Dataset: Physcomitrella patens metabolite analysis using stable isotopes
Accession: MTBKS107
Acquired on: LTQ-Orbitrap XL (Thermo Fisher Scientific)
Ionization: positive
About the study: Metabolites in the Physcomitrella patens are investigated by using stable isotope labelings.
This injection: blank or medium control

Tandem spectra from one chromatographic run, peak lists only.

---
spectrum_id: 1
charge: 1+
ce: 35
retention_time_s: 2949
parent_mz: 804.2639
peaks:
  251.143: 8
  264.916: 11
  267.166: 16
  281.021: 100
  297.232: 4
  325.151: 14
  341.056: 31
  355.086: 18
  358.843: 4
  370.975: 58
  415.058: 6
  429.053: 66
  444.847: 37
  502.923: 80
  518.705: 12
  642.372: 3
  652.211: 4
  704.136: 3
  739.787: 13
  740.634: 28
  741.447: 5
  785.910: 8

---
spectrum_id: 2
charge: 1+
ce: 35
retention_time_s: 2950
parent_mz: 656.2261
peaks:
  191.040: 3
  207.111: 12
  223.100: 23
  267.068: 8
  281.186: 4
  296.988: 5
  349.355: 3
  355.088: 51
  356.113: 7
  370.947: 100
  371.978: 9
  388.711: 3
  429.056: 8
  444.894: 40
  445.929: 4
  591.273: 4
  592.639: 17
  593.676: 3
  609.159: 3
  610.032: 2
  611.171: 4

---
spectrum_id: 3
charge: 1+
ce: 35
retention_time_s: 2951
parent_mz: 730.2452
peaks:
  207.065: 7
  223.163: 9
  249.104: 5
  251.061: 5
  267.013: 13
  281.072: 18
  285.073: 2
  297.026: 12
  325.057: 3
  341.150: 22
  355.051: 28
  370.944: 40
  428.999: 100
  444.929: 73
  518.896: 6
  649.585: 2
  666.055: 9
  666.713: 14
  684.255: 8
  712.452: 2

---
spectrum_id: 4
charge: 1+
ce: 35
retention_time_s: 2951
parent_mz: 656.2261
peaks:
  207.098: 16
  208.154: 5
  223.158: 21
  224.144: 13
  267.015: 9
  268.112: 10
  281.097: 7
  282.135: 4
  355.185: 51
  356.176: 45
  370.974: 82
  371.927: 100
  428.912: 7
  430.051: 11
  444.927: 25
  445.974: 58
  593.269: 24
  593.972: 8
  610.545: 4
  611.337: 7
  616.139: 4
  638.733: 5

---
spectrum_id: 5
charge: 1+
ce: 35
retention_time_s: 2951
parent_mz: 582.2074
peaks:
  207.139: 2
  223.141: 5
  281.186: 3
  297.130: 2
  355.099: 20
  371.120: 100
  518.222: 2
  518.890: 14
  536.121: 3

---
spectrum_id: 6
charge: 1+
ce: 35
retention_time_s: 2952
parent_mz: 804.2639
peaks:
  249.163: 8
  251.161: 7
  265.238: 14
  267.002: 21
  281.124: 87
  297.090: 16
  325.177: 7
  341.166: 31
  355.227: 55
  370.983: 47
  415.317: 5
  428.956: 73
  444.349: 6
  444.956: 39
  502.263: 16
  503.002: 100
  518.938: 21
  693.577: 6
  722.094: 5
  740.395: 58
  757.997: 6
  785.573: 7

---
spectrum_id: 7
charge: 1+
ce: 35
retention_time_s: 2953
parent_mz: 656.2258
peaks:
  190.995: 3
  207.037: 13
  223.063: 25
  267.108: 11
  281.100: 5
  297.005: 6
  355.061: 53
  356.162: 8
  371.009: 100
  372.047: 14
  388.693: 3
  428.980: 7
  430.072: 2
  444.973: 42
  446.065: 6
  591.063: 4
  592.670: 20
  593.664: 3
  609.081: 4
  610.238: 3
  611.266: 3

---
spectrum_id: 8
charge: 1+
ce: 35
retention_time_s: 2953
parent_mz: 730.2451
peaks:
  207.071: 3
  223.065: 10
  250.897: 5
  265.186: 3
  267.021: 12
  281.166: 16
  297.086: 9
  298.824: 3
  341.004: 16
  355.028: 26
  370.939: 42
  428.914: 100
  444.893: 75
  518.756: 6
  648.415: 3
  650.713: 3
  665.484: 3
  666.561: 15
  684.168: 4

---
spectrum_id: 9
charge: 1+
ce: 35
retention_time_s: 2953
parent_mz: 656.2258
peaks:
  191.001: 5
  207.132: 14
  208.082: 6
  223.059: 24
  224.055: 11
  267.034: 11
  268.177: 5
  281.106: 6
  282.120: 4
  297.086: 4
  355.055: 42
  356.105: 51
  370.923: 74
  372.103: 100
  429.101: 6
  430.143: 9
  444.953: 32
  445.990: 32
  575.242: 4
  593.518: 31
  611.204: 9
  616.111: 4

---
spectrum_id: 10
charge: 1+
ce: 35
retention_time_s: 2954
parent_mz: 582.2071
peaks:
  207.126: 2
  223.141: 4
  281.110: 2
  355.121: 15
  370.933: 100
  518.813: 13
  536.250: 3

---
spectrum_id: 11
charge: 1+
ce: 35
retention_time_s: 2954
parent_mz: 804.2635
peaks:
  249.057: 8
  251.105: 6
  265.212: 11
  267.087: 24
  281.154: 100
  297.084: 11
  298.680: 6
  325.177: 4
  341.165: 19
  355.197: 29
  370.897: 47
  389.047: 6
  428.975: 39
  444.988: 41
  462.762: 4
  502.822: 66
  518.670: 19
  519.299: 5
  591.156: 3
  740.184: 16
  740.784: 20
  743.155: 4

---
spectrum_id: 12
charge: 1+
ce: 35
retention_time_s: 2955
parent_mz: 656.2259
peaks:
  191.048: 2
  207.170: 13
  223.037: 26
  225.013: 2
  267.044: 8
  281.094: 5
  297.115: 6
  355.127: 48
  356.064: 9
  370.933: 100
  371.969: 15
  429.005: 8
  430.010: 2
  444.916: 37
  446.096: 9
  591.439: 5
  592.673: 17
  593.696: 2
  609.221: 4
  610.306: 2
  611.153: 3

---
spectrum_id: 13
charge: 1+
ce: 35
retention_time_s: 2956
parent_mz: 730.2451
peaks:
  207.149: 3
  223.114: 9
  249.038: 3
  250.942: 3
  267.025: 12
  281.215: 17
  285.065: 3
  296.901: 13
  314.785: 4
  325.188: 4
  341.135: 23
  355.192: 37
  370.978: 45
  428.964: 100
  444.988: 67
  518.783: 6
  650.536: 4
  665.616: 3
  666.605: 21
  683.891: 4
  685.588: 3
  712.570: 3

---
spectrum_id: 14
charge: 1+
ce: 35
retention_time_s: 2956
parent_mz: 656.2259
peaks:
  191.095: 4
  207.143: 16
  208.172: 6
  223.103: 28
  224.166: 13
  267.024: 11
  268.075: 8
  281.120: 5
  282.190: 6
  297.204: 4
  355.044: 47
  356.154: 49
  370.959: 79
  372.055: 100
  429.123: 3
  430.090: 11
  444.948: 25
  446.045: 43
  575.227: 6
  592.801: 12
  593.745: 19
  611.269: 9

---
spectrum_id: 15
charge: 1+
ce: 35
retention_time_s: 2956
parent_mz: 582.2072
peaks:
  223.039: 5
  281.082: 2
  297.068: 2
  355.150: 17
  370.980: 100
  519.032: 12

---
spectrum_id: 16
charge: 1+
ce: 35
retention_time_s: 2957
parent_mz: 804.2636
peaks:
  249.201: 12
  251.064: 13
  265.091: 7
  267.147: 12
  281.182: 100
  296.957: 14
  325.060: 12
  327.135: 6
  341.112: 25
  355.200: 32
  371.003: 54
  429.041: 64
  444.987: 52
  502.127: 4
  502.932: 80
  518.777: 17
  571.492: 4
  636.105: 4
  740.378: 52
  741.476: 8
  757.249: 4
  758.130: 5

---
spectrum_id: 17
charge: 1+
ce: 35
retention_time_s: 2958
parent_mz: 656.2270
peaks:
  191.016: 3
  207.114: 14
  223.121: 24
  267.030: 9
  281.188: 6
  296.994: 7
  349.335: 2
  355.077: 50
  356.216: 8
  370.988: 100
  372.038: 9
  429.035: 7
  444.959: 41
  445.988: 5
  591.143: 3
  592.664: 22
  609.173: 4
  610.106: 3
  611.184: 4

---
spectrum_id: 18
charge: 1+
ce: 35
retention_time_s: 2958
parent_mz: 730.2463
peaks:
  207.232: 3
  223.115: 10
  249.174: 2
  250.928: 5
  267.129: 15
  281.155: 21
  296.933: 9
  298.848: 5
  324.920: 3
  341.105: 18
  355.078: 28
  371.042: 40
  429.053: 100
  444.982: 77
  518.878: 5
  649.472: 3
  666.069: 11
  666.774: 11
  667.651: 2
  683.127: 5
  684.110: 8
  711.511: 2

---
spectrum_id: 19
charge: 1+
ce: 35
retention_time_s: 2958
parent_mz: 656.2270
peaks:
  190.979: 3
  207.158: 12
  208.160: 7
  223.137: 30
  224.127: 16
  267.129: 14
  268.052: 5
  281.164: 5
  282.173: 4
  297.071: 5
  298.037: 4
  355.074: 47
  356.124: 59
  371.058: 100
  372.060: 97
  428.966: 9
  430.000: 11
  445.165: 35
  446.060: 41
  592.747: 12
  593.684: 23
  611.411: 8

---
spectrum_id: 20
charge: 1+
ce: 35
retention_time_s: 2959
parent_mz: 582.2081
peaks:
  207.092: 2
  223.195: 4
  281.118: 3
  297.138: 2
  355.069: 15
  371.004: 100
  444.940: 2
  518.881: 12
  536.552: 3

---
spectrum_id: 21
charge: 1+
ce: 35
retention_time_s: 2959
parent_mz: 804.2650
peaks:
  249.162: 7
  251.154: 3
  265.102: 9
  267.160: 15
  281.093: 100
  297.173: 9
  298.752: 10
  325.104: 7
  341.197: 29
  355.170: 36
  370.860: 41
  388.410: 6
  429.026: 52
  444.456: 3
  445.097: 27
  462.920: 4
  502.465: 17
  503.090: 75
  518.181: 5
  519.033: 17
  723.928: 3
  740.397: 57

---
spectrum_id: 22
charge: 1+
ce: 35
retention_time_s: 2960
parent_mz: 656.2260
peaks:
  191.088: 3
  207.157: 13
  223.098: 24
  267.108: 10
  281.031: 6
  296.986: 5
  341.169: 2
  355.045: 52
  356.127: 8
  370.957: 100
  372.018: 10
  428.993: 6
  444.857: 39
  445.954: 5
  575.349: 2
  591.347: 5
  592.711: 18
  593.607: 2
  609.209: 3
  611.198: 3

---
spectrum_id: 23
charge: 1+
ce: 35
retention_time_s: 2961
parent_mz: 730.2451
peaks:
  207.170: 3
  223.052: 13
  248.935: 4
  251.085: 7
  265.207: 3
  267.058: 12
  281.038: 14
  296.945: 11
  341.095: 18
  355.119: 24
  370.953: 33
  429.056: 100
  444.975: 66
  518.708: 9
  666.037: 8
  666.809: 14
  683.709: 5
  684.423: 4
  685.178: 3
  711.486: 4

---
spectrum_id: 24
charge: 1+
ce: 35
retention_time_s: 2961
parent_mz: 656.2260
peaks:
  207.133: 18
  208.132: 5
  223.079: 33
  224.098: 15
  267.093: 15
  268.082: 8
  281.135: 5
  297.009: 6
  349.339: 8
  355.082: 53
  356.119: 59
  370.993: 90
  371.990: 100
  429.021: 7
  429.995: 9
  444.988: 34
  446.118: 43
  575.254: 4
  593.434: 25
  611.081: 9
  612.007: 4
  616.039: 5

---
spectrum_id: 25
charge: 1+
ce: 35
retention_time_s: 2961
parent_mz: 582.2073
peaks:
  207.105: 3
  223.129: 5
  281.171: 2
  355.170: 16
  370.971: 100
  518.745: 12

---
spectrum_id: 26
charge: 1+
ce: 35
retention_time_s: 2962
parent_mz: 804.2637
peaks:
  249.010: 4
  251.138: 17
  265.153: 7
  267.112: 8
  281.141: 100
  296.981: 10
  325.117: 13
  341.084: 36
  355.144: 28
  359.812: 3
  371.016: 51
  388.391: 6
  415.025: 4
  429.043: 73
  444.887: 35
  495.198: 3
  502.493: 30
  503.119: 54
  518.552: 12
  519.259: 5
  739.695: 14
  740.566: 56

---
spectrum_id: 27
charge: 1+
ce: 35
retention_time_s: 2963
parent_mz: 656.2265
peaks:
  207.151: 13
  223.099: 26
  267.034: 10
  281.083: 5
  296.954: 8
  355.043: 53
  356.105: 7
  370.396: 6
  371.026: 100
  372.083: 10
  429.002: 8
  444.904: 42
  446.062: 5
  576.661: 3
  591.467: 5
  592.306: 5
  592.997: 17
  609.200: 5
  610.273: 3
  611.291: 3

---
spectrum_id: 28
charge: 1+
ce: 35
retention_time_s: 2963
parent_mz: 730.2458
peaks:
  205.147: 2
  207.150: 4
  223.188: 8
  251.011: 5
  267.171: 15
  281.191: 17
  297.041: 11
  325.099: 3
  341.122: 27
  355.084: 28
  370.303: 4
  371.031: 44
  429.046: 100
  444.960: 63
  502.942: 3
  518.756: 6
  665.922: 16
  666.788: 20
  684.333: 6
  685.418: 2
  711.333: 4

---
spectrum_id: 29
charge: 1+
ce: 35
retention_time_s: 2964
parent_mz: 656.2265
peaks:
  207.160: 17
  208.165: 6
  223.147: 31
  224.043: 15
  267.030: 14
  268.060: 9
  281.226: 6
  282.184: 6
  297.057: 5
  355.145: 52
  356.190: 49
  370.983: 81
  371.980: 100
  428.974: 8
  429.975: 13
  445.067: 36
  446.038: 46
  592.996: 11
  593.708: 25
  610.634: 4
  611.312: 5
  616.149: 6

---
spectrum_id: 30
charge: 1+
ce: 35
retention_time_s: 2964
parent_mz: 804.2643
peaks:
  248.825: 10
  251.118: 7
  265.122: 15
  267.093: 11
  281.137: 100
  296.758: 15
  298.711: 6
  325.250: 12
  341.065: 37
  355.165: 59
  370.432: 19
  371.061: 61
  383.950: 5
  429.104: 45
  444.952: 57
  502.207: 11
  502.988: 80
  517.335: 6
  518.710: 22
  519.406: 6
  740.458: 58
  785.574: 8

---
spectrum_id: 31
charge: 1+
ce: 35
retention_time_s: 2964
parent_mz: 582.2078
peaks:
  223.088: 4
  281.132: 2
  355.096: 13
  370.894: 100
  518.235: 2
  518.926: 9

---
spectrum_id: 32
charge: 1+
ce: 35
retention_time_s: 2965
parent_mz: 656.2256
peaks:
  191.056: 3
  207.055: 12
  223.041: 23
  267.049: 9
  281.102: 4
  296.923: 6
  355.060: 51
  356.208: 5
  370.924: 100
  371.955: 11
  388.698: 3
  428.975: 8
  444.922: 43
  445.958: 6
  591.407: 5
  592.736: 17
  609.291: 3
  610.256: 2
  611.005: 3

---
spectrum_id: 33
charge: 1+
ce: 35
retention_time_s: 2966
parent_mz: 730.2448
peaks:
  207.068: 5
  223.142: 11
  251.048: 3
  265.035: 4
  267.170: 20
  281.062: 22
  297.025: 9
  325.005: 3
  341.180: 25
  355.122: 34
  358.693: 3
  371.051: 43
  428.953: 100
  444.376: 4
  445.042: 63
  462.837: 5
  518.845: 7
  648.139: 3
  666.478: 29
  684.053: 9
  685.355: 3
  711.424: 3

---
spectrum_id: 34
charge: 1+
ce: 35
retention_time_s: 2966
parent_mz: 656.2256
peaks:
  207.079: 20
  208.167: 7
  223.024: 33
  224.174: 14
  267.076: 15
  268.156: 8
  281.128: 6
  282.225: 5
  296.953: 7
  355.104: 57
  356.117: 50
  370.939: 95
  371.944: 100
  428.931: 4
  429.967: 11
  445.006: 29
  445.968: 61
  593.056: 21
  593.839: 16
  611.383: 5
  616.087: 6
  638.336: 7

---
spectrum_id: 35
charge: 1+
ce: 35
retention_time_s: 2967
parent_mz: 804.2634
peaks:
  249.059: 14
  251.307: 7
  265.089: 8
  267.032: 19
  269.027: 4
  281.060: 100
  297.166: 19
  325.255: 12
  341.193: 29
  355.045: 33
  371.026: 51
  428.982: 51
  444.915: 51
  502.980: 87
  518.431: 4
  519.036: 21
  739.269: 4
  740.049: 20
  740.710: 38
  758.532: 7
  785.403: 7
  786.558: 4

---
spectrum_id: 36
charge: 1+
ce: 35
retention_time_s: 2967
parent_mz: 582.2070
peaks:
  207.101: 3
  223.095: 5
  281.170: 3
  355.018: 15
  370.951: 100
  518.811: 15
  536.219: 3

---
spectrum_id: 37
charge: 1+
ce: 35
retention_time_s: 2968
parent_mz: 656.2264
peaks:
  191.074: 3
  207.070: 14
  223.101: 26
  267.182: 9
  281.096: 5
  297.030: 6
  355.091: 53
  356.121: 7
  370.979: 100
  372.029: 10
  429.006: 10
  444.949: 43
  445.989: 4
  591.259: 3
  592.636: 23
  593.753: 3
  609.222: 3
  611.263: 2
  637.387: 2

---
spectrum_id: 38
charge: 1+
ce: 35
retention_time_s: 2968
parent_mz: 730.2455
peaks:
  207.111: 4
  223.171: 8
  249.042: 2
  251.090: 5
  267.096: 11
  281.054: 14
  285.013: 2
  296.972: 12
  314.391: 2
  325.074: 4
  341.177: 26
  355.005: 30
  370.960: 40
  428.961: 100
  444.950: 58
  518.803: 6
  666.026: 10
  666.885: 12
  684.034: 8
  711.149: 2

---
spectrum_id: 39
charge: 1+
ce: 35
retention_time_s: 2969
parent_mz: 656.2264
peaks:
  207.122: 18
  208.122: 10
  223.093: 38
  224.120: 16
  266.995: 13
  268.104: 9
  281.068: 5
  282.184: 6
  297.112: 4
  298.065: 5
  355.056: 51
  356.049: 63
  371.076: 96
  372.021: 100
  429.151: 8
  430.073: 11
  444.945: 36
  445.929: 55
  593.065: 5
  593.690: 35
  610.609: 5
  611.556: 8

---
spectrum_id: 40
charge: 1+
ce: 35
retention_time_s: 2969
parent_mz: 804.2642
peaks:
  249.065: 6
  250.846: 9
  267.032: 18
  281.172: 100
  296.968: 18
  325.184: 7
  341.056: 39
  355.035: 47
  370.917: 38
  415.246: 6
  429.072: 46
  433.220: 3
  444.914: 45
  502.829: 65
  518.763: 13
  575.107: 3
  582.614: 3
  626.332: 3
  708.461: 3
  739.776: 15
  740.657: 23
  786.430: 5

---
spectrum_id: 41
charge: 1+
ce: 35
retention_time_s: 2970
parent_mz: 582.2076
peaks:
  223.109: 5
  281.118: 2
  355.195: 16
  370.981: 100
  518.182: 2
  518.847: 11

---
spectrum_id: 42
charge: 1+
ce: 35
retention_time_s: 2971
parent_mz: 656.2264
peaks:
  191.084: 4
  207.101: 11
  223.108: 23
  267.004: 9
  281.131: 5
  296.983: 6
  355.112: 49
  356.192: 5
  370.999: 100
  372.094: 8
  388.893: 2
  428.990: 7
  444.955: 37
  445.960: 5
  591.637: 4
  592.754: 20
  609.242: 4
  611.211: 3

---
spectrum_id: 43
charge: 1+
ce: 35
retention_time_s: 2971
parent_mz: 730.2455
peaks:
  207.164: 4
  223.092: 8
  249.144: 3
  251.028: 5
  265.005: 3
  267.153: 11
  281.103: 23
  297.009: 15
  325.139: 2
  341.144: 25
  355.109: 37
  370.993: 43
  429.083: 100
  444.974: 69
  502.839: 3
  519.094: 5
  650.335: 2
  666.175: 21
  667.019: 6
  683.476: 5
  684.355: 5
  685.191: 4

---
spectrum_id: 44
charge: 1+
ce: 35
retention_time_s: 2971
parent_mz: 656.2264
peaks:
  207.039: 16
  208.148: 13
  223.032: 32
  224.150: 16
  225.080: 4
  267.061: 17
  268.095: 10
  281.215: 8
  297.324: 12
  355.094: 49
  356.104: 55
  370.968: 88
  372.081: 100
  428.903: 7
  430.128: 8
  444.919: 22
  445.950: 44
  575.434: 6
  593.163: 17
  593.904: 15
  611.239: 4
  616.282: 5

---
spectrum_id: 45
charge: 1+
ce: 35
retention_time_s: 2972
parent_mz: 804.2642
peaks:
  249.148: 9
  251.251: 5
  265.118: 11
  266.989: 12
  281.196: 100
  297.034: 11
  298.794: 6
  325.055: 10
  341.114: 30
  355.042: 34
  371.021: 47
  388.734: 8
  415.190: 4
  429.014: 44
  444.986: 34
  503.002: 61
  518.985: 17
  585.447: 4
  642.483: 4
  723.551: 6
  724.233: 8
  740.510: 40

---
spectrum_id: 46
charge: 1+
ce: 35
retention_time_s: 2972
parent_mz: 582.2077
peaks:
  207.195: 3
  223.167: 4
  281.085: 2
  296.953: 2
  355.056: 15
  370.937: 100
  518.920: 14

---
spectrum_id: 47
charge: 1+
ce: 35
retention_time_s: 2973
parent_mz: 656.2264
peaks:
  191.073: 3
  207.130: 12
  223.120: 26
  267.042: 9
  281.222: 5
  296.904: 7
  355.119: 53
  356.144: 6
  371.029: 100
  372.001: 10
  429.062: 8
  444.934: 39
  445.963: 5
  573.211: 3
  591.243: 5
  592.174: 5
  592.813: 13
  593.653: 3
  609.038: 4
  610.043: 2
  611.197: 3
  638.604: 2

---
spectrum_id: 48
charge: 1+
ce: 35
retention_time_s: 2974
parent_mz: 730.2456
peaks:
  207.170: 4
  223.083: 9
  250.972: 3
  267.051: 17
  281.154: 20
  297.194: 12
  325.103: 4
  341.097: 25
  355.166: 31
  371.035: 44
  429.002: 100
  444.986: 64
  502.906: 3
  518.615: 5
  648.477: 3
  650.691: 3
  665.727: 4
  666.544: 19
  683.529: 3
  684.344: 10
  685.320: 3
  711.378: 2

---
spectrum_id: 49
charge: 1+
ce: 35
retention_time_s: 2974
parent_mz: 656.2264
peaks:
  207.190: 13
  208.191: 6
  223.035: 24
  224.058: 11
  266.988: 10
  268.172: 6
  281.278: 7
  297.071: 5
  349.368: 5
  355.135: 37
  356.160: 55
  370.989: 67
  371.931: 100
  429.289: 6
  430.120: 8
  444.917: 20
  446.037: 46
  592.800: 7
  593.704: 27
  611.032: 6
  616.187: 4
  638.521: 3

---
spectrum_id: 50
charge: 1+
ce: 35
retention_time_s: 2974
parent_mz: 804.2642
peaks:
  249.121: 8
  251.091: 14
  265.141: 3
  267.070: 13
  281.139: 100
  296.907: 14
  324.946: 5
  341.098: 22
  355.113: 33
  371.075: 46
  415.137: 3
  429.088: 59
  444.932: 37
  502.196: 9
  502.932: 74
  518.971: 10
  723.641: 6
  739.752: 13
  740.420: 35
  741.055: 7
  758.406: 6
  786.619: 5

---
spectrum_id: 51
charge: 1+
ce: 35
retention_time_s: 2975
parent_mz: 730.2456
peaks:
  207.088: 8
  223.154: 18
  267.034: 23
  281.074: 30
  282.264: 12
  297.180: 20
  341.159: 24
  342.163: 13
  355.076: 47
  356.062: 17
  370.972: 69
  371.995: 24
  429.019: 100
  430.019: 58
  444.944: 91
  446.044: 40
  518.887: 7
  649.413: 20
  666.524: 39
  667.535: 31
  684.805: 11
  712.360: 9

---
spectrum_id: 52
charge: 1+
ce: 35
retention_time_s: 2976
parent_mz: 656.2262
peaks:
  191.113: 4
  207.171: 15
  223.130: 26
  224.058: 3
  267.089: 10
  281.138: 4
  297.020: 6
  355.066: 52
  356.216: 9
  370.938: 100
  371.944: 14
  429.023: 7
  444.914: 39
  445.965: 7
  591.037: 4
  591.843: 2
  592.694: 17
  593.695: 5
  609.128: 2
  610.186: 3
  611.177: 2

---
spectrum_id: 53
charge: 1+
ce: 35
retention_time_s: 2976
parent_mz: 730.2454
peaks:
  207.220: 5
  223.072: 11
  249.118: 4
  251.023: 6
  265.194: 4
  267.013: 10
  281.161: 17
  296.903: 9
  341.102: 25
  355.071: 40
  370.334: 4
  370.978: 42
  413.494: 2
  429.035: 100
  444.915: 70
  502.732: 2
  518.945: 11
  630.404: 3
  665.885: 6
  666.517: 19
  684.159: 4
  711.597: 4

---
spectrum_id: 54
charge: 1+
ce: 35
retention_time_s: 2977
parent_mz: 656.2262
peaks:
  207.043: 14
  208.090: 6
  223.088: 27
  224.101: 12
  267.035: 8
  268.174: 8
  281.041: 8
  296.875: 4
  297.934: 5
  355.175: 55
  356.137: 39
  370.958: 85
  372.018: 100
  428.911: 8
  430.061: 9
  445.011: 33
  445.973: 40
  575.111: 7
  592.810: 17
  593.726: 24
  610.037: 3
  611.251: 6

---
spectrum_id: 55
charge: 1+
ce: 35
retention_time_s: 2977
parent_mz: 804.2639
peaks:
  248.978: 4
  265.153: 10
  267.042: 12
  281.206: 100
  297.211: 12
  298.771: 8
  321.667: 3
  325.132: 7
  326.971: 4
  341.073: 27
  355.228: 42
  370.882: 68
  414.872: 4
  429.136: 61
  444.837: 33
  502.928: 73
  518.854: 23
  638.319: 6
  648.299: 4
  690.895: 5
  739.745: 8
  740.502: 38

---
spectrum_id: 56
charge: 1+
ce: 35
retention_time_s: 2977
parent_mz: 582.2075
peaks:
  207.195: 3
  222.997: 5
  355.187: 18
  370.978: 100
  518.928: 12
  536.281: 2

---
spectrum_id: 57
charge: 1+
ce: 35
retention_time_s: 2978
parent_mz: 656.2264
peaks:
  191.123: 3
  207.049: 15
  223.175: 27
  224.278: 2
  267.117: 9
  281.055: 5
  296.995: 6
  355.082: 52
  356.134: 9
  370.983: 100
  371.924: 13
  428.968: 7
  444.922: 40
  446.107: 6
  573.291: 2
  591.159: 6
  592.435: 16
  593.220: 9
  609.073: 5
  610.075: 3
  611.301: 2

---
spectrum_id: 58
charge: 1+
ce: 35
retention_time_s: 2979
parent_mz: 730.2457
peaks:
  207.085: 5
  223.105: 10
  249.207: 2
  251.076: 4
  265.107: 3
  267.035: 13
  281.148: 18
  284.975: 2
  297.030: 14
  324.926: 3
  341.094: 25
  355.149: 33
  370.997: 47
  429.064: 100
  444.987: 73
  503.031: 3
  518.843: 8
  648.319: 3
  666.338: 27
  683.923: 7
  684.537: 2
  711.420: 4

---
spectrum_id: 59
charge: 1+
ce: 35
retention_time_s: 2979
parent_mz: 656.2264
peaks:
  207.063: 12
  208.162: 6
  223.105: 26
  224.058: 15
  267.069: 12
  268.098: 10
  281.136: 4
  282.128: 4
  284.777: 4
  297.076: 6
  298.055: 6
  355.035: 40
  356.164: 55
  370.927: 69
  371.987: 100
  430.106: 8
  444.941: 26
  446.079: 50
  575.373: 4
  592.933: 7
  593.683: 29
  611.209: 6

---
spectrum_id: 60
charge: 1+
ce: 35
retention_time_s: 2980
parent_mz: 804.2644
peaks:
  249.062: 6
  251.081: 7
  265.265: 4
  267.124: 9
  281.086: 96
  296.853: 12
  325.149: 13
  341.109: 20
  355.191: 28
  371.038: 44
  415.085: 4
  429.017: 53
  444.895: 44
  502.933: 100
  518.653: 15
  571.457: 3
  705.413: 3
  722.119: 3
  739.958: 23
  740.626: 33
  768.167: 3
  785.526: 4

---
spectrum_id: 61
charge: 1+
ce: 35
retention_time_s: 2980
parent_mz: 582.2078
peaks:
  207.150: 2
  223.133: 3
  355.032: 15
  370.943: 100
  518.836: 11
  536.229: 3

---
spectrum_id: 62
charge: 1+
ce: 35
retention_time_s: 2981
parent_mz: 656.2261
peaks:
  191.043: 2
  207.158: 13
  223.076: 25
  224.946: 2
  267.180: 11
  281.073: 6
  297.051: 5
  355.087: 53
  356.042: 7
  370.945: 100
  371.961: 11
  429.012: 7
  444.920: 45
  446.045: 5
  591.336: 4
  592.148: 5
  592.855: 21
  609.253: 6
  610.184: 2
  611.145: 3
  636.366: 2

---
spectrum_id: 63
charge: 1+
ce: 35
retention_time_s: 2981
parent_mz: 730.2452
peaks:
  207.069: 4
  223.129: 12
  251.098: 7
  265.040: 3
  267.147: 16
  281.077: 19
  296.939: 12
  325.104: 6
  341.113: 21
  355.108: 30
  370.982: 49
  429.052: 100
  444.366: 5
  445.054: 67
  502.921: 3
  518.933: 7
  650.467: 3
  665.388: 5
  666.558: 20
  684.209: 4
  685.121: 4
  711.332: 4
